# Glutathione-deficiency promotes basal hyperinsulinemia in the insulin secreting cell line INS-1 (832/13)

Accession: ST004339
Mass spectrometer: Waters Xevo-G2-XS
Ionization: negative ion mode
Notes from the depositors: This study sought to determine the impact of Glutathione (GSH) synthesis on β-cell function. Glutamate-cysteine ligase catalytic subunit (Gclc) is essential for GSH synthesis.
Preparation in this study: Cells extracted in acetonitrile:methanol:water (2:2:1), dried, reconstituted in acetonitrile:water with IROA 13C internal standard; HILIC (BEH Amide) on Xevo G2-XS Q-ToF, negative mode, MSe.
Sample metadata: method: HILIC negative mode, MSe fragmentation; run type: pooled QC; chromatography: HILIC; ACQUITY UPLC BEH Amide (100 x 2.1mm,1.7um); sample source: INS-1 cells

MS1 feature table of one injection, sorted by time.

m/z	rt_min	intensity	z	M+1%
899.890	4.37	3.2e3	-	-
349.048	4.37	2.8e3	-	-
518.909	4.37	2.5e3	-	-
312.895	4.37	2.2e3	-	-
950.751	4.37	2.2e3	-	-
952.715	4.38	2.0e4	-	-
954.712	4.38	1.5e4	-	-
128.958	4.38	1.5e4	-	-
1050.696	4.38	1.4e4	1	21
251.071	4.38	1.2e4	-	-
818.785	4.38	9.4e3	-	-
702.810	4.38	8.7e3	-	-
408.874	4.38	8.6e3	-	-
723.892	4.38	8.1e3	-	-
840.718	4.38	7.0e3	-	-
956.708	4.38	6.4e3	-	-
576.817	4.38	5.3e3	-	-
1054.690	4.38	4.8e3	-	-
676.792	4.38	4.6e3	-	-
1182.679	4.38	3.9e3	-	-
1134.673	4.38	3.6e3	-	-
913.905	4.38	3.6e3	-	-
806.770	4.38	3.2e3	-	-
708.793	4.38	2.6e3	-	-
610.809	4.38	2.6e3	-	-
662.775	4.38	2.1e3	-	-
1056.689	4.38	2.1e3	-	-
157.217	4.40	6.9e4	-	-
650.873	4.40	6.5e4	-	-
966.732	4.40	6.4e4	1	18
926.794	4.40	6.3e4	1	18
1078.726	4.40	5.8e4	1	19
716.823	4.40	5.4e4	1	12
637.930	4.40	5.3e4	1	14
454.917	4.40	5.3e4	-	-
520.866	4.40	5.0e4	1	9
735.906	4.40	4.7e4	-	-
451.309	4.40	4.6e4	-	-
770.774	4.40	4.4e4	1	13
1038.790	4.40	4.2e4	1	24
748.853	4.40	4.2e4	-	-
1024.770	4.40	4.1e4	1	21
1064.711	4.40	3.9e4	1	20
59.014	4.40	3.6e4	-	-
541.951	4.40	3.5e4	-	-
814.800	4.40	3.5e4	1	14
356.942	4.40	3.5e4	-	-
552.895	4.40	3.5e4	1	12
525.936	4.40	3.3e4	-	-
1176.702	4.40	3.1e4	1	25
427.960	4.40	3.0e4	-	-
343.998	4.40	3.0e4	-	-
636.858	4.40	2.9e4	-	-
747.857	4.40	2.8e4	-	-
886.764	4.40	2.7e4	1	17
355.134	4.40	2.5e4	-	-
588.835	4.40	2.5e4	1	12
984.743	4.40	2.4e4	1	20
1162.689	4.40	2.4e4	1	25
1122.749	4.40	2.4e4	-	-
912.780	4.40	2.2e4	1	23
737.905	4.40	2.2e4	-	-
721.893	4.40	2.1e4	-	-
623.913	4.40	2.0e4	-	-
734.835	4.40	2.0e4	-	-
833.886	4.40	2.0e4	-	-
832.815	4.40	1.7e4	-	-
1010.759	4.40	1.7e4	1	21
437.115	4.40	1.7e4	-	-
1082.725	4.40	1.7e4	-	-
440.902	4.40	1.6e4	-	-
970.727	4.40	1.6e4	-	-
872.749	4.40	1.5e4	-	-
944.806	4.40	1.5e4	-	-
226.936	4.40	1.4e4	-	-
538.882	4.40	1.3e4	-	-
622.835	4.40	1.3e4	-	-
788.786	4.40	1.2e4	-	-
1068.702	4.40	1.2e4	-	-
930.793	4.40	1.2e4	-	-
335.929	4.40	1.2e4	-	-
1180.697	4.40	1.2e4	-	-
835.882	4.40	1.1e4	-	-
916.766	4.40	1.1e4	-	-
1108.735	4.40	1.1e4	-	-
819.870	4.40	1.1e4	-	-
720.812	4.40	1.1e4	-	-
527.933	4.40	1.1e4	-	-
1014.742	4.40	1.1e4	-	-
328.900	4.40	1.0e4	-	-
1110.733	4.40	1.0e4	-	-
342.926	4.40	9.6e3	-	-
1074.756	4.40	9.3e3	-	-
1172.736	4.40	8.8e3	-	-
1166.681	4.40	8.8e3	-	-
426.879	4.40	8.6e3	-	-
1112.719	4.40	8.5e3	-	-
1150.666	4.40	8.2e3	1	26
625.913	4.40	7.9e3	-	-
1174.729	4.40	7.9e3	-	-
429.956	4.40	7.8e3	-	-
139.974	4.40	7.8e3	-	-
1076.754	4.40	7.7e3	-	-
976.776	4.40	7.5e3	-	-
433.908	4.40	7.0e3	-	-
918.760	4.40	7.0e3	-	-
1016.741	4.40	7.0e3	-	-
1060.743	4.40	6.8e3	-	-
524.858	4.40	6.8e3	-	-
800.785	4.40	6.8e3	-	-
820.787	4.40	6.8e3	-	-
329.982	4.40	6.7e3	-	-
1158.711	4.40	6.5e3	-	-
1062.738	4.40	6.5e3	-	-
1160.719	4.40	6.3e3	-	-
1114.714	4.40	6.3e3	-	-
821.871	4.40	6.0e3	-	-
345.995	4.40	6.0e3	-	-
325.914	4.40	5.9e3	-	-
630.903	4.40	5.9e3	-	-
1137.774	4.40	5.8e3	-	-
898.763	4.40	5.8e3	-	-
902.747	4.40	5.7e3	-	-
704.811	4.40	5.6e3	-	-
1084.714	4.40	5.5e3	-	-
624.831	4.40	5.4e3	-	-
1196.685	4.40	5.2e3	-	-
1000.723	4.40	5.1e3	-	-
330.897	4.40	5.1e3	-	-
1125.754	4.40	4.8e3	-	-
978.777	4.40	4.8e3	-	-
592.837	4.40	4.7e3	-	-
802.784	4.40	4.7e3	-	-
1098.700	4.40	4.7e3	-	-
722.805	4.40	4.7e3	-	-
996.741	4.40	4.6e3	-	-
804.773	4.40	4.5e3	-	-
973.796	4.40	4.5e3	-	-
900.763	4.40	4.4e3	-	-
428.874	4.40	4.4e3	-	-
962.766	4.40	4.3e3	-	-
1094.714	4.40	4.2e3	-	-
904.745	4.40	4.0e3	-	-
1002.717	4.40	3.9e3	-	-
608.819	4.40	3.9e3	-	-
1100.696	4.40	3.9e3	-	-
998.741	4.40	3.8e3	-	-
490.861	4.40	3.6e3	-	-
728.877	4.40	3.5e3	-	-
775.844	4.40	3.4e3	-	-
1192.695	4.40	3.3e3	-	-
496.957	4.40	3.1e3	-	-
1144.706	4.40	3.1e3	-	-
1194.696	4.40	3.0e3	-	-
1070.709	4.40	2.9e3	-	-
1046.725	4.40	2.9e3	-	-
508.885	4.40	2.8e3	-	-
337.928	4.40	2.7e3	-	-
672.794	4.42	3.7e4	1	12
434.947	4.42	1.1e4	-	-
690.808	4.42	1.0e4	-	-
1148.668	4.42	8.4e3	-	-
774.771	4.42	6.6e3	-	-
532.922	4.42	5.9e3	-	-
964.769	4.42	4.7e3	-	-
258.964	4.42	4.5e3	-	-
492.866	4.42	3.5e3	-	-
616.885	4.42	3.4e3	-	-
706.792	4.42	3.3e3	-	-
392.880	4.42	2.9e3	-	-
1048.726	4.42	2.9e3	-	-
860.729	4.42	2.9e3	-	-
866.787	4.42	2.8e3	-	-
1168.678	4.42	2.7e3	-	-
958.703	4.42	2.4e3	-	-
299.002	4.44	7.3e3	-	-
238.995	4.44	6.8e3	-	-
322.955	4.44	5.3e3	-	-
420.929	4.44	4.3e3	-	-
760.753	4.44	3.9e3	-	-
510.933	4.44	3.8e3	-	-
412.957	4.44	3.3e3	-	-
394.896	4.44	2.4e3	-	-
141.016	4.45	1.1e4	-	-
168.033	4.45	3.3e3	-	-
126.999	4.45	2.4e3	-	-
317.096	4.47	6.7e4	-	-
232.004	4.47	6.4e4	-	-
234.001	4.47	7.6e3	-	-
351.079	4.47	3.4e3	-	-
153.059	4.47	2.5e3	-	-
111.019	4.49	4.5e3	-	-
189.067	4.49	3.4e3	-	-
107.036	4.49	2.9e3	-	-
181.995	4.50	1.4e4	-	-
302.039	4.50	1.4e4	-	-
139.982	4.50	1.1e4	-	-
212.339	4.50	5.2e3	-	-
195.134	4.50	3.3e3	-	-
210.058	4.50	2.7e3	-	-
116.033	4.50	2.5e3	-	-
146.044	4.50	2.4e3	-	-
201.025	4.52	4.0e4	-	-
190.036	4.52	9.8e3	1	11
187.009	4.52	7.4e3	-	-
202.987	4.52	6.4e3	-	-
262.091	4.52	6.0e3	-	-
209.091	4.52	4.0e3	-	-
329.137	4.52	3.8e3	-	-
212.223	4.55	2.6e4	-	-
255.232	4.55	1.0e4	-	-
172.957	4.55	5.5e3	-	-
180.116	4.55	5.3e3	-	-
283.263	4.55	5.1e3	-	-
455.186	4.55	3.8e3	-	-
154.947	4.55	3.2e3	-	-
135.971	4.55	2.4e3	-	-
193.033	4.55	2.4e3	-	-
196.993	4.55	2.3e3	-	-
176.842	4.55	2.2e3	-	-
307.084	4.57	4.3e4	-	-
214.071	4.57	2.6e4	-	-
217.004	4.57	2.5e4	-	-
328.107	4.57	1.1e4	-	-
306.088	4.57	1.0e4	-	-
178.841	4.57	3.6e3	-	-
215.033	4.58	5.4e4	-	-
349.093	4.58	1.0e4	-	-
239.071	4.58	6.4e3	-	-
144.030	4.58	4.2e3	-	-
401.075	4.58	4.2e3	-	-
176.056	4.58	2.5e3	-	-
372.133	4.58	2.2e3	-	-
208.043	4.58	2.1e3	-	-
309.113	4.60	1.5e4	-	-
137.034	4.60	4.0e3	-	-
147.044	4.60	3.6e3	-	-
346.978	4.60	2.7e3	-	-
164.071	4.62	4.3e4	1	10
326.126	4.62	2.3e4	-	-
236.092	4.62	1.6e4	-	-
106.979	4.62	1.3e4	-	-
211.128	4.62	8.7e3	-	-
166.017	4.62	7.4e3	-	-
81.951	4.62	6.3e3	-	-
206.010	4.62	3.2e3	-	-
377.101	4.62	2.6e3	-	-
612.919	4.64	3.2e4	-	-
289.977	4.64	6.8e3	-	-
221.985	4.65	2.6e4	-	-
113.023	4.65	1.4e4	-	-
311.014	4.65	1.1e4	-	-
387.187	4.65	2.8e3	-	-
210.999	4.65	2.1e3	-	-
410.002	4.67	4.2e4	-	-
352.944	4.67	4.0e4	-	-
280.043	4.67	2.6e4	-	-
254.967	4.67	2.2e4	-	-
121.088	4.67	2.0e4	-	-
142.973	4.67	1.9e4	-	-
198.074	4.67	1.9e4	1	11
588.114	4.67	1.9e4	-	-
528.093	4.67	1.4e4	-	-
569.011	4.67	1.2e4	-	-
663.176	4.67	8.0e3	-	-
184.060	4.67	7.7e3	-	-
59.013	4.67	2.9e3	-	-
101.023	4.67	2.3e3	-	-
244.068	4.67	2.2e3	-	-
296.135	4.69	2.7e4	1	14
413.975	4.69	2.4e4	-	-
471.033	4.69	2.3e4	-	-
373.055	4.69	1.7e4	-	-
531.054	4.69	1.2e4	-	-
511.953	4.69	1.1e4	-	-
376.018	4.69	9.6e3	-	-
399.962	4.69	9.2e3	-	-
202.027	4.69	8.8e3	-	-
497.937	4.69	7.5e3	-	-
107.049	4.69	2.7e3	-	-
163.039	4.70	6.2e4	-	-
180.311	4.70	5.9e4	-	-
293.033	4.70	5.4e4	1	14
119.048	4.70	2.4e4	-	-
189.095	4.70	1.5e4	-	-
443.122	4.70	1.4e4	-	-
305.034	4.70	1.1e4	-	-
345.035	4.70	1.1e4	-	-
289.071	4.70	1.1e4	-	-
408.124	4.70	1.0e4	-	-
161.044	4.70	9.3e3	-	-
254.000	4.70	7.4e3	-	-
93.033	4.70	6.8e3	-	-
425.112	4.70	3.4e3	-	-
363.175	4.70	2.3e3	-	-
188.091	4.72	7.1e3	-	-
481.157	4.72	4.8e3	-	-
89.023	4.72	3.0e3	-	-
349.094	4.74	5.2e4	1	14
303.109	4.74	3.2e4	1	17
196.060	4.74	2.9e4	-	-
120.047	4.74	2.0e4	-	-
276.079	4.74	1.3e4	-	-
289.075	4.74	8.7e3	1	23
203.082	4.74	8.0e3	-	-
187.041	4.74	7.8e3	-	-
247.061	4.74	7.7e3	-	-
94.979	4.74	4.5e3	-	-
333.050	4.74	4.0e3	-	-
522.141	4.74	3.8e3	-	-
277.073	4.76	6.2e4	-	-
401.074	4.76	3.6e4	-	-
313.118	4.76	2.1e4	1	22
186.091	4.76	1.5e4	-	-
144.081	4.76	1.1e4	-	-
368.465	4.76	1.1e4	-	-
348.095	4.76	1.0e4	-	-
247.064	4.76	9.3e3	-	-
341.064	4.76	6.4e3	-	-
205.052	4.76	5.4e3	-	-
211.039	4.76	4.0e3	-	-
246.064	4.76	3.4e3	-	-
108.055	4.76	2.7e3	-	-
85.028	4.76	2.6e3	-	-
138.056	4.76	2.3e3	-	-
427.124	4.76	2.3e3	-	-
311.168	4.76	2.2e3	-	-
347.066	4.77	3.8e4	-	-
306.088	4.77	2.8e4	-	-
373.125	4.77	6.7e3	-	-
372.121	4.79	1.6e4	-	-
291.006	4.79	1.0e4	-	-
470.107	4.79	1.0e4	-	-
365.135	4.79	8.2e3	-	-
357.106	4.79	5.7e3	-	-
310.100	4.79	4.5e3	-	-
410.087	4.79	2.6e3	-	-
210.036	4.81	1.8e4	-	-
133.050	4.81	1.6e4	-	-
613.057	4.81	1.0e4	-	-
462.031	4.81	8.5e3	-	-
165.990	4.81	5.5e3	-	-
518.128	4.81	5.2e3	-	-
214.071	4.82	2.4e4	-	-
146.045	4.82	1.9e4	-	-
248.973	4.82	1.2e4	-	-
114.055	4.84	3.8e4	-	-
292.140	4.84	5.0e3	-	-
381.120	4.84	3.8e3	-	-
187.009	4.84	3.2e3	-	-
335.068	4.86	3.8e4	-	-
644.268	4.86	9.7e3	-	-
321.053	4.86	8.0e3	-	-
671.262	4.86	7.6e3	-	-
506.192	4.86	2.9e3	-	-
578.090	4.86	2.2e3	-	-
303.038	4.88	7.1e3	-	-
350.105	4.88	7.1e3	-	-
517.143	4.88	5.3e3	-	-
341.011	4.88	2.6e3	-	-
207.080	4.89	7.4e4	-	-
193.064	4.89	6.0e4	1	7
79.956	4.89	4.4e4	-	-
475.411	4.89	4.2e4	-	-
106.980	4.89	1.1e4	-	-
751.239	4.89	1.1e4	-	-
177.032	4.89	8.3e3	-	-
191.049	4.89	6.0e3	-	-
93.973	4.89	3.4e3	-	-
178.054	4.89	3.3e3	-	-
81.952	4.89	2.3e3	-	-
181.995	4.91	4.5e4	1	6
304.036	4.91	8.7e3	-	-
136.006	4.91	3.5e3	-	-
479.186	4.91	2.7e3	-	-
311.023	4.91	2.6e3	-	-
199.969	4.93	1.1e4	-	-
379.106	4.93	3.0e3	-	-
128.034	4.94	3.2e4	-	-
1033.309	4.94	2.7e4	1	38
564.222	4.94	2.5e4	1	17
357.106	4.94	8.4e3	-	-
428.135	4.94	3.3e3	-	-
359.049	4.94	2.8e3	-	-
360.071	4.96	2.2e4	-	-
212.223	4.96	1.8e4	-	-
201.025	4.96	1.4e4	-	-
255.232	4.96	7.7e3	-	-
248.973	4.96	7.0e3	-	-
760.256	4.96	4.2e3	-	-
283.263	4.96	3.6e3	-	-
480.184	4.96	3.0e3	-	-
259.073	4.98	5.6e4	-	-
579.175	4.98	3.2e4	-	-
134.046	4.98	2.2e4	1	7
384.087	4.98	1.4e4	-	-
600.227	4.98	1.4e4	-	-
217.001	4.98	9.9e3	-	-
94.980	4.98	4.2e3	-	-
203.025	4.98	2.5e3	-	-
